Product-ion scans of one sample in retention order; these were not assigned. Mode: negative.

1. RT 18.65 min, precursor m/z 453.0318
mz 59.903 intens 94
mz 116.111 intens 107
mz 143.011 intens 281
mz 213.014 intens 504
mz 371.310 intens 104
mz 453.033 intens 999

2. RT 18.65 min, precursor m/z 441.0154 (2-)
mz 51.547 intens 61
mz 53.781 intens 61
mz 60.654 intens 83
mz 64.637 intens 57
mz 91.826 intens 60
mz 92.338 intens 64
mz 128.233 intens 61
mz 133.208 intens 62
mz 153.890 intens 78
mz 184.694 intens 73
mz 218.899 intens 85
mz 218.921 intens 144
mz 224.080 intens 70
mz 225.966 intens 61
mz 292.360 intens 74
mz 365.693 intens 79
mz 441.016 intens 999
mz 456.434 intens 64

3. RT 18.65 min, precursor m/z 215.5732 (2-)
mz 55.036 intens 153
mz 55.054 intens 168
mz 64.253 intens 175
mz 77.885 intens 168
mz 79.177 intens 157
mz 100.286 intens 168
mz 103.760 intens 166
mz 125.872 intens 999
mz 133.944 intens 176
mz 157.863 intens 429
mz 166.993 intens 264
mz 185.808 intens 162
mz 194.987 intens 438
mz 218.902 intens 455

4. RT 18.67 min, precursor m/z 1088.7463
mz 101.071 intens 150
mz 115.087 intens 140
mz 143.119 intens 253
mz 155.081 intens 365
mz 157.133 intens 142
mz 186.125 intens 251
mz 197.129 intens 485
mz 256.201 intens 173
mz 320.110 intens 152
mz 508.351 intens 255
mz 574.973 intens 139
mz 664.434 intens 154
mz 705.187 intens 192
mz 737.530 intens 236
mz 893.634 intens 275
mz 906.773 intens 161
mz 932.665 intens 164
mz 1088.743 intens 999

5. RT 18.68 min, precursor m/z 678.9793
mz 60.968 intens 140
mz 61.004 intens 345
mz 61.007 intens 280
mz 166.992 intens 999
mz 271.739 intens 175
mz 302.188 intens 281
mz 437.889 intens 160

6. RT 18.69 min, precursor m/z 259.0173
mz 63.956 intens 12
mz 139.844 intens 12
mz 143.011 intens 111
mz 163.019 intens 15
mz 189.016 intens 19
mz 192.990 intens 17
mz 211.016 intens 27
mz 213.014 intens 283
mz 217.871 intens 21
mz 217.894 intens 30
mz 221.842 intens 21
mz 239.014 intens 73
mz 257.003 intens 15
mz 257.236 intens 12
mz 259.018 intens 999

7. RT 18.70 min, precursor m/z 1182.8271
mz 148.954 intens 914
mz 249.161 intens 905
mz 409.426 intens 902
mz 565.279 intens 988
mz 970.014 intens 999

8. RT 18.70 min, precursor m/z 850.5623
mz 61.002 intens 999
mz 119.950 intens 428
mz 134.147 intens 454
mz 147.172 intens 435
mz 158.169 intens 475
mz 181.224 intens 435
mz 255.115 intens 506
mz 499.822 intens 517
mz 523.171 intens 510
mz 634.324 intens 456
mz 728.705 intens 549

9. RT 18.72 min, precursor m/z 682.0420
mz 61.004 intens 902
mz 98.953 intens 367
mz 133.142 intens 411
mz 213.014 intens 523
mz 255.816 intens 480
mz 453.034 intens 999
mz 644.674 intens 387
mz 682.040 intens 859

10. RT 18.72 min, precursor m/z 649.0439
mz 61.004 intens 190
mz 202.829 intens 99
mz 209.851 intens 98
mz 213.959 intens 103
mz 302.190 intens 257
mz 376.934 intens 105
mz 435.022 intens 218
mz 649.046 intens 999

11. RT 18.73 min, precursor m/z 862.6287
mz 77.943 intens 683
mz 132.901 intens 716
mz 181.887 intens 663
mz 213.013 intens 999
mz 272.268 intens 752
mz 379.049 intens 730
mz 392.273 intens 766

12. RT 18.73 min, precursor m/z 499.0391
mz 77.000 intens 196
mz 215.262 intens 999
mz 225.138 intens 268
mz 266.751 intens 198
mz 302.193 intens 258
mz 453.031 intens 992
mz 459.837 intens 212
mz 486.108 intens 197
mz 486.995 intens 219

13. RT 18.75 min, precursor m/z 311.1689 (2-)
mz 50.645 intens 24
mz 55.670 intens 26
mz 57.347 intens 25
mz 57.854 intens 29
mz 60.727 intens 43
mz 72.451 intens 28
mz 90.220 intens 25
mz 116.286 intens 26
mz 136.909 intens 34
mz 163.132 intens 24
mz 174.955 intens 32
mz 183.012 intens 69
mz 217.003 intens 75
mz 290.986 intens 68
mz 311.169 intens 999

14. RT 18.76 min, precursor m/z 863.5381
mz 60.922 intens 439
mz 169.221 intens 191
mz 213.014 intens 549
mz 215.059 intens 413
mz 215.084 intens 999
mz 269.163 intens 199
mz 280.954 intens 211
mz 635.159 intens 193
mz 742.368 intens 202

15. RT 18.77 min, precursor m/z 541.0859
mz 55.007 intens 152
mz 73.956 intens 165
mz 213.015 intens 999
mz 217.137 intens 627
mz 497.099 intens 899
mz 506.279 intens 161
mz 511.831 intens 185
mz 522.844 intens 165

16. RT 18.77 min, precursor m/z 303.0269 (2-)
mz 60.657 intens 131
mz 62.048 intens 128
mz 77.506 intens 100
mz 104.490 intens 110
mz 137.989 intens 104
mz 148.829 intens 106
mz 199.373 intens 104
mz 216.989 intens 125
mz 218.096 intens 102
mz 218.831 intens 360
mz 257.022 intens 999
mz 297.350 intens 110

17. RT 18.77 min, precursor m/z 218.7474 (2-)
mz 60.686 intens 386
mz 84.475 intens 318
mz 103.512 intens 276
mz 132.990 intens 400
mz 154.992 intens 385
mz 170.987 intens 526
mz 198.982 intens 999
mz 199.001 intens 531
mz 227.513 intens 275

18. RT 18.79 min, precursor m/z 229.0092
mz 229.009 intens 999

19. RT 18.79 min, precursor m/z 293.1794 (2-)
mz 61.006 intens 59
mz 75.303 intens 40
mz 96.959 intens 567
mz 140.601 intens 32
mz 160.160 intens 35
mz 191.330 intens 30
mz 193.158 intens 51
mz 219.850 intens 35
mz 229.029 intens 66
mz 229.760 intens 35
mz 244.983 intens 38
mz 252.991 intens 35
mz 293.180 intens 999

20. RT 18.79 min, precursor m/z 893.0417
mz 100.405 intens 797
mz 103.927 intens 909
mz 119.760 intens 878
mz 143.207 intens 727
mz 189.513 intens 999

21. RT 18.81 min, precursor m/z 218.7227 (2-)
mz 54.294 intens 255
mz 55.631 intens 272
mz 60.654 intens 320
mz 82.596 intens 297
mz 89.931 intens 259
mz 170.987 intens 442
mz 178.992 intens 459
mz 190.987 intens 399
mz 198.981 intens 999
mz 199.000 intens 478

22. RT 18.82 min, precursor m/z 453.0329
mz 61.006 intens 208
mz 143.011 intens 185
mz 213.015 intens 531
mz 314.371 intens 110
mz 453.035 intens 999

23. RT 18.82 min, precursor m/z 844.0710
mz 61.002 intens 948
mz 61.005 intens 749
mz 75.918 intens 424
mz 144.940 intens 508
mz 257.897 intens 437
mz 302.240 intens 999
mz 337.955 intens 546
mz 345.750 intens 428
mz 729.609 intens 583

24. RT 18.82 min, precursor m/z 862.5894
mz 82.975 intens 453
mz 107.998 intens 581
mz 191.893 intens 444
mz 213.015 intens 999
mz 271.333 intens 440
mz 332.407 intens 484
mz 677.380 intens 479

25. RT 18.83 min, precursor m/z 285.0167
mz 56.041 intens 73
mz 216.988 intens 128
mz 244.985 intens 182
mz 257.022 intens 999
mz 264.992 intens 142

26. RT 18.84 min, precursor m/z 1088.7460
mz 125.960 intens 182
mz 130.120 intens 197
mz 135.857 intens 172
mz 143.118 intens 251
mz 155.081 intens 337
mz 186.123 intens 367
mz 197.129 intens 487
mz 198.150 intens 191
mz 200.991 intens 203
mz 256.202 intens 312
mz 302.234 intens 330
mz 312.928 intens 199
mz 338.724 intens 199
mz 384.310 intens 174
mz 508.348 intens 269
mz 680.520 intens 204
mz 737.526 intens 201
mz 893.618 intens 543
mz 932.660 intens 268
mz 969.007 intens 219
mz 1088.736 intens 999

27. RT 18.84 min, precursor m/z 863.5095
mz 93.038 intens 481
mz 213.014 intens 999
mz 253.244 intens 497
mz 254.084 intens 479
mz 274.297 intens 530
mz 302.232 intens 783
mz 393.467 intens 476

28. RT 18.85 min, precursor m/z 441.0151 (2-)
mz 60.829 intens 69
mz 60.832 intens 91
mz 68.372 intens 65
mz 93.832 intens 67
mz 101.982 intens 62
mz 181.840 intens 65
mz 193.603 intens 65
mz 215.645 intens 390
mz 215.670 intens 118
mz 224.537 intens 67
mz 287.926 intens 66
mz 302.237 intens 79
mz 433.445 intens 66
mz 441.017 intens 999
mz 466.207 intens 72

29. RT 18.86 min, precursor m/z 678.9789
mz 61.001 intens 424
mz 108.083 intens 198
mz 166.992 intens 999
mz 489.222 intens 201

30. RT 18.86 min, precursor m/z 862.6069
mz 61.000 intens 999
mz 61.003 intens 624
mz 213.014 intens 889
mz 302.191 intens 898
mz 752.952 intens 585

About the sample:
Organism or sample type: Mus musculus
MS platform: Thermo Q Exactive HF-X Orbitrap
Material: liver
Method: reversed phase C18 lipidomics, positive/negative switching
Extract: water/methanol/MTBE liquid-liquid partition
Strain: C57BL/6J
Genotype: wild type
This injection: experimental factor(s): p53 +/+
Study: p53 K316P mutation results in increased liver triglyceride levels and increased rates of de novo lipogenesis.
